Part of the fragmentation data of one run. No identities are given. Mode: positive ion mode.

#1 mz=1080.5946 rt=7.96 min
[183.1489, 484] [215.1388, 395] [308.1967, 549]
[409.2446, 460] [537.3030, 580] [620.3399, 784]
[638.3501, 781] [753.3774, 380] [765.4142, 560]
[834.4708, 496] [852.4823, 5332] [866.4617, 2062]
[1062.5835, 432] [1080.5933, 10000]

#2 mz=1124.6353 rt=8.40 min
[120.0807, 979] [217.1336, 1152] [245.1285, 754]
[342.1814, 1068] [427.2706, 739] [455.2655, 1550]
[472.2921, 874] [486.2713, 569] [555.3294, 576]
[583.3243, 3003] [682.3925, 684] [781.4610, 3494]
[926.4987, 8242] [1124.6359, 10000]

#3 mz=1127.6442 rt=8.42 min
[120.0806, 623] [217.1334, 551] [456.2685, 506]
[583.3239, 393] [584.3270, 901] [585.3297, 1003]
[586.3323, 505] [782.4634, 703] [783.4664, 1181]
[784.4688, 1375] [927.5012, 728] [928.5041, 2542]
[929.5067, 4663] [1127.6438, 10000]

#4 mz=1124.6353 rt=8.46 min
[120.0807, 870] [217.1335, 1040] [245.1284, 735]
[342.1813, 1147] [427.2705, 709] [455.2654, 1548]
[472.2920, 823] [486.2711, 522] [555.3293, 591]
[583.3242, 3047] [682.3923, 754] [781.4608, 3555]
[926.4984, 8257] [1124.6354, 10000]

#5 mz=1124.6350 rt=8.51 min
[120.0807, 894] [217.1336, 1074] [245.1285, 704]
[342.1814, 1077] [344.1819, 463] [427.2707, 670]
[455.2656, 1393] [472.2922, 808] [486.2715, 518]
[583.3244, 2710] [682.3925, 646] [781.4611, 3450]
[926.4988, 7881] [1124.6359, 10000]

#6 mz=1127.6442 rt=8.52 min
[120.0806, 679] [217.1335, 607] [456.2687, 528]
[583.3242, 455] [584.3273, 941] [585.3297, 995]
[586.3326, 496] [782.4633, 652] [783.4665, 1220]
[784.4688, 1237] [927.5009, 663] [928.5043, 2469]
[929.5068, 4661] [1127.6436, 10000]

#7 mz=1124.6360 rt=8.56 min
[120.0807, 865] [217.1335, 1008] [245.1284, 619]
[342.1812, 948] [427.2705, 614] [455.2654, 1257]
[472.2919, 745] [583.3241, 2568] [682.3925, 606]
[781.4606, 2910] [827.4297, 1189] [880.5289, 679]
[926.4983, 6270] [1124.6353, 10000]

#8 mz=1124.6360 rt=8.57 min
[120.0807, 1526] [217.1336, 1346] [342.1814, 1099]
[455.2655, 1241] [456.2688, 1168] [583.3244, 1566]
[584.3273, 2563] [585.3297, 1564] [782.4639, 2284]
[783.4666, 2969] [829.4352, 1733] [882.5355, 1398]
[927.5018, 3584] [928.5042, 10000]

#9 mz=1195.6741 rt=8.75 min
[120.0807, 651] [148.0782, 643] [148.0834, 636]
[244.1291, 878] [342.1819, 726] [455.2656, 756]
[472.2917, 503] [583.3245, 1226] [724.4387, 471]
[852.4988, 1478] [926.4991, 2305] [952.5552, 977]
[997.5368, 1123] [1195.6736, 10000]

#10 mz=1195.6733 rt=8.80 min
[120.0806, 661] [217.1335, 695] [245.1284, 599]
[342.1816, 945] [427.2709, 512] [455.2657, 1027]
[472.2921, 534] [583.3245, 1832] [724.4394, 536]
[753.4283, 420] [852.4985, 2588] [926.4991, 3809]
[997.5358, 566] [1195.6730, 10000]

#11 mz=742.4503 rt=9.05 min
[86.0967, 855] [127.0871, 928] [155.0822, 1147]
[183.1500, 2343] [211.1451, 2827] [231.1715, 513]
[284.1407, 672] [324.2297, 906] [441.3094, 3337]
[484.2945, 617] [512.2894, 1160] [597.3788, 596]
[625.3740, 3401] [742.4535, 10000]

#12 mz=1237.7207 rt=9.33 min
[120.0807, 641] [148.0784, 577] [217.1335, 781]
[245.1285, 598] [342.1815, 756] [427.2707, 701]
[455.2657, 1023] [472.2919, 610] [583.3245, 1866]
[781.4613, 1885] [827.4294, 697] [1039.5831, 4431]
[1106.6274, 641] [1237.7201, 10000]

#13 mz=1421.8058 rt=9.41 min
[217.1335, 577] [245.1284, 280] [298.1762, 626]
[342.1814, 457] [397.2448, 740] [427.2708, 339]
[455.2655, 706] [472.2921, 440] [583.3243, 1680]
[926.4985, 3860] [950.5710, 443] [1025.5688, 286]
[1078.6300, 1024] [1421.8040, 10000]

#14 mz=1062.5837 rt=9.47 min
[183.1491, 696] [215.1389, 963] [308.1967, 1177]
[391.2339, 1240] [409.2447, 1456] [519.2925, 1188]
[537.3033, 2333] [610.3561, 887] [620.3402, 1482]
[638.3507, 5908] [834.4718, 993] [848.4512, 5435]
[852.4827, 10000] [1044.5726, 1475]

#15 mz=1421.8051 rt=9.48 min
[148.0746, 369] [148.0798, 469] [148.0850, 367]
[217.1338, 450] [298.1764, 494] [342.1814, 506]
[397.2445, 630] [427.2714, 361] [455.2650, 687]
[583.3245, 1350] [926.4986, 3677] [950.5731, 370]
[1078.6289, 834] [1421.8036, 10000]

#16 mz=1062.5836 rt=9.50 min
[409.2442, 1066] [410.2469, 1037] [537.3029, 1057]
[538.3056, 1420] [539.3091, 1140] [638.3499, 1671]
[639.3531, 3777] [640.3561, 3367] [836.4765, 1234]
[849.4540, 2698] [850.4561, 5068] [853.4850, 4126]
[854.4879, 10000] [1046.5773, 1974]

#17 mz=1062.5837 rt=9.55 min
[215.1389, 932] [308.1968, 1191] [391.2342, 1058]
[409.2448, 1295] [519.2925, 1083] [537.3033, 2339]
[610.3558, 951] [619.3448, 676] [620.3401, 1283]
[638.3506, 6201] [834.4715, 892] [848.4510, 5356]
[852.4824, 10000] [1044.5723, 1656]

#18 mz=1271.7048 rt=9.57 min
[120.0807, 886] [217.1334, 668] [245.1283, 518]
[342.1814, 626] [427.2710, 593] [455.2657, 1521]
[472.2924, 1167] [486.2713, 632] [583.3242, 2343]
[781.4612, 2544] [809.4211, 418] [1073.5676, 5884]
[1106.6257, 1165] [1271.7037, 10000]

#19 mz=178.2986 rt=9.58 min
[52.9927, 8154] [74.1030, 10000] [90.9314, 8596]
[112.8817, 7767]

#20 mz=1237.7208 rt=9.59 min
[120.0807, 573] [148.0779, 513] [148.0831, 636]
[217.1337, 692] [342.1813, 936] [427.2705, 441]
[455.2657, 1013] [472.2923, 585] [583.3245, 1766]
[766.4874, 570] [894.5449, 2273] [926.4991, 3794]
[1025.5692, 838] [1237.7198, 10000]

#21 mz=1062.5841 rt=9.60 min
[183.1490, 742] [215.1388, 616] [308.1967, 1058]
[391.2338, 1045] [409.2447, 1223] [519.2930, 1168]
[537.3033, 2124] [610.3557, 652] [620.3402, 1283]
[638.3511, 5352] [834.4716, 1002] [848.4518, 4729]
[852.4833, 10000] [1044.5734, 1482]

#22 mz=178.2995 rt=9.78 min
[73.0284, 9406] [113.0919, 8980] [132.8723, 9934]
[132.8762, 9340] [134.0961, 10000]

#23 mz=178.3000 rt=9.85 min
[59.8971, 9192] [62.0120, 9822] [74.9525, 8796]
[95.9357, 10000] [96.8579, 9266] [106.9717, 9421]
[127.8684, 8773] [141.0298, 9260]

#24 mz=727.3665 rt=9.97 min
[127.0872, 542] [148.0746, 464] [148.0799, 662]
[148.0852, 540] [148.0903, 420] [155.0822, 820]
[170.0820, 453] [198.0771, 1836] [229.1558, 3352]
[286.1774, 884] [345.1462, 498] [383.2310, 10000]
[499.2214, 469]

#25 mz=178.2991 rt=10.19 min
[51.9462, 10000] [69.9123, 7978] [90.0023, 7746]
[92.1302, 8831] [99.1163, 7954] [116.0961, 7958]
[129.9301, 9760]

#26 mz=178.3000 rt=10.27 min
[65.0335, 7480] [72.8929, 8518] [80.9765, 7768]
[91.0542, 10000] [151.8947, 7696] [153.8202, 8336]
[164.0933, 7898]

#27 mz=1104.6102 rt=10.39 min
[148.0820, 1218] [230.1134, 1299] [310.1029, 1182]
[338.0983, 1323] [436.0753, 2349] [467.1410, 3950]
[565.1180, 1478] [663.0942, 1858] [776.1786, 6899]
[875.2469, 4265] [948.4813, 1421] [990.5440, 7417]
[991.0458, 10000] [1104.6091, 4636]

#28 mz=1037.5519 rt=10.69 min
[215.1389, 1652] [239.1391, 1498] [283.1287, 2717]
[336.1914, 1057] [380.1815, 2756] [465.2710, 1162]
[493.2656, 1169] [576.3027, 1814] [594.3141, 2991]
[704.3607, 1222] [779.4297, 3789] [823.4188, 10000]
[975.5524, 1033] [1019.5400, 1799]

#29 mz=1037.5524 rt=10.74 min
[148.0724, 1302] [148.0775, 2135] [148.0830, 1990]
[215.1390, 1921] [283.1288, 2246] [380.1817, 2388]
[493.2657, 1720] [576.3032, 2275] [594.3141, 3098]
[704.3620, 1974] [779.4297, 3069] [823.4193, 10000]
[975.5508, 1769] [1019.5449, 1315]

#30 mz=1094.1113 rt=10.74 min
[199.1078, 1099] [209.0921, 759] [217.1331, 797]
[227.1026, 2113] [256.7271, 710] [342.1804, 815]
[344.1818, 7275] [505.4098, 840] [583.3237, 2861]
[866.4619, 962] [926.4979, 10000] [927.4991, 3438]
[939.0864, 718] [1032.6079, 769]

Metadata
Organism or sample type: Escherichia coli
MS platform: Orbitrap Fusion Lumos
Preparation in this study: Culture extracted with methanol-water (4:1); reverse phase C18 LC-MS/MS, positive electrospray, Orbitrap Fusion Lumos.
Bile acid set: unconjugated (CD)
Material: bacterial culture
Genotype: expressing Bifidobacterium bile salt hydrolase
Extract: methanol-water (4:1)
Strain: BL21(DE3)
Treatment: untreated
Method: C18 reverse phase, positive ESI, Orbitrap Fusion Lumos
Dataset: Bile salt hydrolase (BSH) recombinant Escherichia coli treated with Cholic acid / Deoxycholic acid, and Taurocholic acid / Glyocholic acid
